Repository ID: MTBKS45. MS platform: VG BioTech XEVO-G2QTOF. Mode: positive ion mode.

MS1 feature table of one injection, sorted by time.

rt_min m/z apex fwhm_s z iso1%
12.69 231.098 3.6e2 3 - -
12.69 102.128 3.3e2 0 - -
12.70 280.250 3.7e2 1 - -
12.70 245.118 5.8e2 1 - -
12.70 258.902 3.1e2 1 - -
12.70 422.302 2.6e2 1 - -
12.71 215.125 4.0e2 3 - -
12.71 258.897 3.4e2 2 - -
12.71 103.956 3.2e2 1 - -
12.71 187.130 2.7e2 1 - -
12.71 429.237 5.4e2 1 1 47
12.71 229.140 4.5e2 2 - -
12.71 359.238 2.6e2 1 - -
12.72 290.848 5.9e2 4 - -
12.72 231.097 3.6e2 1 - -
12.72 171.149 4.2e2 3 - -
12.72 289.138 3.0e2 2 - -
12.73 170.096 4.1e2 0 - -
12.73 287.165 5.6e2 1 - -
12.73 422.308 3.0e2 1 - -
12.74 245.117 5.0e2 1 - -
12.74 174.127 4.0e2 1 - -
12.74 231.099 3.9e2 2 - -
12.74 229.145 3.6e2 1 - -
12.74 238.203 2.6e2 2 - -
12.75 233.075 2.7e2 0 - -
12.75 701.406 2.8e2 1 - -
12.75 234.019 2.6e2 5 - -
12.75 190.913 5.4e2 3 - -
12.75 101.071 4.7e2 4 - -
12.76 280.248 4.7e2 4 - -
12.76 251.188 3.0e2 1 - -
12.76 422.302 3.0e2 1 - -
12.76 229.142 4.1e2 1 - -
12.76 231.102 3.1e2 1 - -
12.76 694.499 2.6e2 3 - -
12.76 271.185 4.8e2 2 - -
12.76 223.878 3.8e2 2 - -
12.76 215.122 3.5e2 1 - -
12.76 170.097 3.0e2 2 - -
12.77 249.208 6.2e2 1 - -
12.77 280.245 3.0e2 1 - -
12.77 375.215 4.2e2 0 - -
12.77 124.923 2.7e2 1 - -
12.77 279.089 4.4e2 1 - -
12.77 368.294 4.2e2 2 - -
12.77 103.953 3.5e2 1 - -
12.77 452.393 3.0e2 1 - -
12.78 125.974 5.4e2 1 - -
12.78 226.013 3.6e2 1 - -
12.78 182.022 3.5e2 1 - -
12.78 127.967 3.4e2 1 - -
12.78 151.035 5.5e2 1 - -
12.78 125.971 5.1e2 1 - -
12.78 101.963 3.6e2 1 - -
12.78 236.026 2.8e2 1 - -
12.78 103.957 3.6e2 1 - -
12.78 381.077 5.2e2 0 - -
12.78 116.070 4.4e2 1 - -
12.78 453.781 4.2e2 1 - -
12.78 490.816 3.4e2 1 - -
12.78 265.112 3.3e2 1 - -
12.78 293.009 2.8e2 1 - -
12.78 453.788 2.8e2 1 - -
12.79 167.522 6.1e2 1 - -
12.79 343.929 5.7e2 1 - -
12.79 313.906 4.7e2 1 - -
12.79 137.966 5.7e2 1 - -
12.79 332.913 5.6e2 1 - -
12.79 158.096 3.9e2 1 - -
12.79 221.996 3.1e2 0 - -
12.79 204.995 2.6e2 1 - -
12.79 202.995 5.6e2 1 - -
12.79 147.077 5.0e2 1 - -
12.79 278.897 4.2e2 1 - -
12.79 315.928 3.9e2 1 - -
12.79 244.025 3.4e2 1 - -
12.79 288.891 3.4e2 1 - -
12.79 250.862 2.6e2 1 - -
12.79 330.889 3.5e2 0 - -
12.79 113.518 3.3e2 2 - -
12.79 345.920 3.1e2 1 - -
12.79 172.989 3.0e2 2 - -
12.79 114.016 6.3e2 2 - -
12.79 273.894 4.4e2 1 - -
12.79 274.900 4.1e2 1 - -
12.79 125.987 3.8e2 1 - -
12.79 345.915 3.7e2 1 - -
12.79 276.897 3.3e2 1 - -
12.80 354.930 4.6e2 1 - -
12.80 341.922 4.6e2 1 - -
12.80 159.005 4.3e2 1 - -
12.80 100.014 3.4e2 1 - -
12.80 301.909 3.2e2 1 - -
12.80 153.995 3.0e2 1 2 33
12.80 167.012 2.6e2 2 - -
12.80 149.955 5.3e2 1 - -
12.80 308.889 4.6e2 1 - -
12.80 138.997 3.3e2 1 - -
12.80 153.993 4.6e2 3 2 21
12.80 225.989 3.6e2 1 - -
12.80 165.982 2.8e2 3 - -
12.80 260.888 5.6e2 1 - -
12.80 200.993 4.6e2 1 - -
12.80 125.964 3.9e2 4 - -
12.80 132.534 3.9e2 1 - -
12.80 172.980 3.4e2 1 - -
12.80 261.892 2.8e2 2 - -
12.80 132.035 2.7e2 2 - -
12.80 102.033 5.3e2 0 - -
12.81 258.881 6.1e2 1 - -
12.81 301.893 4.7e2 4 - -
12.81 313.912 4.2e2 0 - -
12.81 145.973 3.7e2 1 - -
12.81 227.985 3.5e2 2 - -
12.81 289.885 3.7e2 1 - -
12.81 301.887 3.5e2 2 - -
12.81 153.982 6.2e2 4 - -
12.81 156.962 3.7e2 1 - -
12.81 172.974 3.2e2 1 - -
12.81 142.956 3.3e2 2 - -
12.81 272.891 3.3e2 2 - -
12.81 168.486 3.5e2 2 - -
12.81 247.938 2.9e2 1 - -
12.81 187.985 2.8e2 1 - -
12.81 204.969 2.8e2 2 - -
12.81 183.967 4.6e2 1 - -
12.81 108.962 2.8e2 2 - -
12.82 306.898 5.4e2 1 - -
12.82 168.000 3.7e2 2 - -
12.82 145.930 4.9e2 1 - -
12.82 224.987 4.2e2 1 - -
12.82 155.991 2.7e2 2 - -
12.82 258.866 3.0e2 1 - -
12.82 149.962 2.7e2 1 - -
12.82 200.974 3.2e2 2 - -
12.82 200.993 5.3e2 1 - -
12.82 275.886 4.2e2 1 - -
12.83 304.887 6.2e2 1 - -
12.83 149.958 4.8e2 1 - -
12.83 130.007 3.2e2 3 - -
12.83 131.968 2.8e2 1 - -
12.83 149.954 5.0e2 1 - -
12.83 201.974 3.4e2 1 - -
12.83 184.960 5.4e2 3 - -
12.83 176.969 3.4e2 1 - -
12.83 145.957 3.6e2 1 - -
12.83 170.468 4.3e2 3 - -
12.83 170.974 2.7e2 1 - -
12.84 146.969 3.0e2 2 - -
12.84 306.893 2.6e2 0 - -
12.84 148.471 5.3e2 2 - -
12.84 224.990 4.9e2 2 - -
12.84 179.994 2.7e2 1 - -
12.84 142.961 5.6e2 3 - -
12.84 148.969 3.7e2 1 - -
12.84 299.919 2.9e2 1 - -
12.85 184.965 3.0e2 1 - -
12.85 258.864 3.6e2 2 - -
12.85 137.960 2.9e2 1 - -
12.85 117.933 2.7e2 2 - -
12.85 148.972 2.6e2 1 - -
12.85 187.959 4.7e2 1 - -
12.85 178.992 4.2e2 3 - -
12.85 270.889 4.5e2 1 - -
12.85 184.961 4.1e2 2 - -
12.85 140.955 2.8e2 1 - -
12.85 199.972 5.3e2 0 - -
12.86 186.983 5.8e2 1 - -
12.86 302.897 3.7e2 2 - -
12.86 155.990 3.7e2 1 - -
12.86 204.966 3.5e2 1 - -
12.86 298.898 3.2e2 1 - -
12.86 145.983 4.1e2 1 - -
12.86 200.973 2.9e2 1 - -
12.86 137.967 2.8e2 1 - -
12.86 138.995 5.0e2 6 - -
12.86 127.458 4.1e2 1 - -
12.86 206.435 4.0e2 3 - -
12.86 117.937 3.4e2 2 - -
12.86 200.995 5.9e2 3 - -
12.86 112.956 3.7e2 3 - -
12.86 167.999 3.4e2 2 - -
12.86 227.987 2.7e2 2 - -
12.87 113.019 4.8e2 1 - -
12.87 158.006 3.6e2 1 - -
12.87 176.969 3.6e2 1 - -
12.87 127.969 2.6e2 1 - -
12.87 128.971 2.7e2 2 - -
12.87 299.911 4.3e2 2 - -
12.87 114.967 3.5e2 2 - -
12.87 168.483 3.4e2 3 2 32
12.88 139.985 4.4e2 1 - -
12.88 176.972 3.9e2 3 - -
12.88 131.931 5.0e2 1 - -
12.88 137.962 3.5e2 1 - -
12.88 224.993 3.0e2 1 - -
12.88 165.981 2.6e2 1 - -
12.88 275.887 5.7e2 1 - -
12.88 186.980 5.0e2 2 - -
12.88 303.880 4.9e2 2 - -
12.88 146.980 4.7e2 1 - -
12.88 165.984 3.1e2 2 - -
12.88 111.984 6.3e2 1 - -
12.88 153.008 2.9e2 1 - -
12.88 146.970 2.7e2 1 - -
12.88 157.999 2.6e2 1 - -
12.88 170.470 5.2e2 2 - -
12.88 115.963 3.4e2 1 - -
12.88 236.939 3.0e2 1 - -
12.88 183.985 4.8e2 1 - -
12.88 276.898 3.6e2 1 - -
12.89 294.864 4.0e2 1 - -
12.89 190.968 2.8e2 1 - -
12.89 217.991 5.3e2 1 - -
12.89 197.981 4.7e2 2 - -
12.89 175.949 4.6e2 0 - -
12.89 144.982 4.1e2 2 - -
12.89 320.873 4.6e2 1 - -
12.89 187.957 3.9e2 3 - -
12.89 241.883 3.7e2 1 - -
12.89 203.972 6.0e2 2 - -
12.89 529.812 3.4e2 1 - -
12.89 130.008 2.8e2 4 - -
12.90 217.987 6.2e2 2 - -
12.90 176.957 5.7e2 1 - -
12.90 146.973 4.4e2 3 - -
12.90 112.956 3.7e2 2 - -
12.90 175.954 3.6e2 1 - -
12.90 156.955 3.2e2 1 - -
12.90 224.989 2.9e2 1 - -
12.90 197.976 4.7e2 1 - -
12.90 271.893 3.0e2 1 - -
12.90 142.965 3.3e2 0 - -
12.90 155.992 4.8e2 1 - -
12.90 241.886 3.5e2 2 - -
12.91 200.978 5.7e2 2 - -
12.91 114.968 4.3e2 1 - -
12.91 160.947 3.1e2 1 - -
12.91 273.890 2.8e2 1 - -
12.91 144.985 3.0e2 2 - -
12.91 512.816 3.3e2 1 - -
12.91 168.485 3.2e2 1 - -
12.91 139.984 2.8e2 1 - -
12.91 141.983 2.9e2 2 - -
12.91 184.964 2.9e2 3 - -
12.91 271.899 2.6e2 2 - -
12.92 168.001 3.4e2 1 - -
12.92 140.995 3.2e2 2 - -
12.92 168.481 3.0e2 1 - -
12.92 117.934 3.5e2 1 - -
12.92 201.006 3.4e2 2 - -
12.92 152.993 3.9e2 3 - -
12.92 112.519 3.5e2 1 - -
12.92 113.016 3.3e2 1 - -
12.92 109.523 3.2e2 1 - -
12.92 195.992 5.2e2 1 - -
12.92 111.968 2.8e2 1 - -
12.92 167.997 2.8e2 2 - -
12.92 143.960 4.8e2 1 - -
12.92 300.898 4.7e2 1 - -
12.92 276.898 4.0e2 2 - -
12.92 303.895 2.7e2 1 - -
12.93 299.912 4.6e2 2 - -
12.93 158.003 4.7e2 1 - -
12.93 154.967 5.5e2 3 - -
12.93 115.964 3.0e2 1 - -
12.94 114.972 3.4e2 1 - -
12.94 241.881 3.1e2 1 - -
12.94 112.958 2.7e2 1 - -
12.94 149.956 5.3e2 1 - -
12.94 304.889 4.4e2 1 - -
12.94 187.956 3.6e2 1 - -
12.94 128.973 3.8e2 0 - -
12.94 152.997 3.5e2 1 - -
12.94 156.988 3.1e2 1 - -
12.94 172.957 3.3e2 1 - -
12.94 111.966 2.8e2 1 - -
12.95 304.893 4.2e2 1 - -
12.95 145.953 2.7e2 1 - -
12.95 148.471 4.8e2 2 - -
12.95 149.957 4.5e2 2 - -
12.95 117.936 3.5e2 2 - -
12.95 165.984 3.4e2 1 - -
12.95 408.787 2.7e2 2 - -
12.96 111.982 3.2e2 1 - -
12.96 127.460 2.8e2 2 - -
12.96 138.992 4.2e2 1 - -
12.96 111.968 3.0e2 2 - -
12.96 186.981 5.2e2 1 - -
12.96 246.862 5.6e2 2 - -
12.96 171.149 2.7e2 1 - -
12.96 285.894 4.0e2 1 - -
12.96 128.970 3.5e2 1 - -
12.96 108.962 2.9e2 1 - -
12.97 183.990 5.3e2 1 - -
12.97 127.457 4.6e2 1 - -
12.97 114.964 3.2e2 1 - -
12.97 158.006 4.0e2 2 - -
12.97 146.971 3.0e2 1 - -
12.97 112.519 2.7e2 1 - -
12.97 114.970 4.1e2 1 - -
12.97 275.890 3.8e2 1 - -
12.97 176.970 2.6e2 1 - -
12.97 276.899 3.9e2 1 - -
12.97 300.898 3.1e2 1 1 32
12.97 206.434 2.9e2 2 - -
12.98 170.468 4.3e2 1 - -
12.98 111.984 3.9e2 2 - -
12.98 184.960 3.3e2 0 - -
12.98 113.018 2.8e2 1 - -
12.98 155.990 4.6e2 1 - -
12.98 158.002 3.6e2 2 - -
12.98 176.972 4.1e2 2 - -
12.98 109.523 3.9e2 1 - -
12.98 153.957 2.8e2 2 - -
12.98 117.936 2.7e2 2 - -
12.99 186.981 4.9e2 1 - -
12.99 200.994 4.8e2 1 - -
12.99 195.992 4.2e2 1 - -
12.99 299.912 2.7e2 1 - -
13.00 152.995 2.9e2 3 - -
13.00 276.890 3.4e2 1 - -
13.00 200.992 3.8e2 1 - -
13.00 183.992 3.2e2 1 - -
13.00 276.901 4.4e2 1 - -
13.01 158.004 4.4e2 1 - -
13.01 145.929 4.2e2 3 - -
13.01 176.969 2.9e2 2 - -
13.01 170.466 3.2e2 1 - -
13.01 149.959 2.6e2 1 - -
13.02 184.961 2.7e2 4 - -
13.02 200.992 4.1e2 1 - -
13.02 195.994 3.7e2 4 - -
13.02 117.936 3.3e2 1 - -
13.03 180.989 4.0e2 1 - -
13.03 113.017 3.3e2 1 - -
13.03 182.959 4.9e2 2 - -
13.03 300.895 2.8e2 1 - -
13.03 304.890 4.5e2 4 - -
13.03 149.956 2.8e2 1 - -
13.04 156.970 3.8e2 1 - -
13.04 139.964 5.9e2 1 - -
13.04 158.003 4.0e2 3 1 16
13.04 141.982 2.7e2 1 - -
13.04 139.962 5.8e2 4 - -
13.04 148.470 2.8e2 0 - -
13.05 114.967 3.3e2 2 - -
13.05 303.884 2.7e2 1 - -
13.05 246.861 2.9e2 1 - -
13.05 117.936 3.0e2 1 - -
13.06 142.961 5.5e2 4 - -
13.06 186.984 4.3e2 1 - -
13.06 154.968 3.6e2 1 - -
13.07 143.959 4.6e2 1 - -
13.07 176.973 2.7e2 2 - -
13.07 195.994 4.1e2 1 - -
13.07 180.987 2.9e2 3 - -
13.07 149.959 2.6e2 1 - -
13.07 169.979 4.5e2 3 - -
13.07 137.987 3.9e2 1 - -
13.07 187.958 2.7e2 2 - -
13.08 117.933 2.7e2 1 - -
13.08 183.986 2.7e2 2 - -
13.09 199.984 3.7e2 1 - -
13.09 158.004 3.5e2 2 - -
13.09 200.999 2.7e2 1 - -
13.10 111.968 2.7e2 1 - -
13.11 236.937 2.7e2 3 - -
13.11 200.994 5.4e2 1 - -
13.11 154.964 3.3e2 1 - -
13.12 158.003 5.5e2 1 - -
13.12 171.995 4.6e2 1 - -
13.13 200.996 2.9e2 1 - -
13.13 195.994 2.8e2 2 - -
13.13 154.966 4.3e2 1 - -
13.13 183.989 3.0e2 1 - -
13.14 182.961 5.2e2 2 - -
13.15 154.971 2.9e2 1 - -
13.16 156.964 2.9e2 1 - -
13.16 176.970 2.7e2 3 - -
13.16 258.890 2.8e2 1 - -
13.16 117.937 2.9e2 1 - -
13.16 183.986 2.6e2 2 - -
13.17 241.883 2.8e2 2 - -
13.17 171.993 3.8e2 3 - -
13.18 114.968 2.7e2 1 - -
13.18 112.019 2.8e2 2 - -
13.19 258.885 5.2e2 2 - -
13.19 158.003 4.2e2 2 - -
13.19 137.963 2.6e2 1 - -
13.19 143.961 2.7e2 1 - -
13.20 112.017 2.8e2 2 - -
13.21 139.963 5.8e2 1 - -
13.21 128.948 3.2e2 1 1 17
13.22 110.522 3.0e2 2 - -
13.22 154.971 2.6e2 1 - -
13.22 176.971 2.9e2 2 - -
13.23 258.886 3.4e2 3 - -
13.23 112.020 2.8e2 0 - -
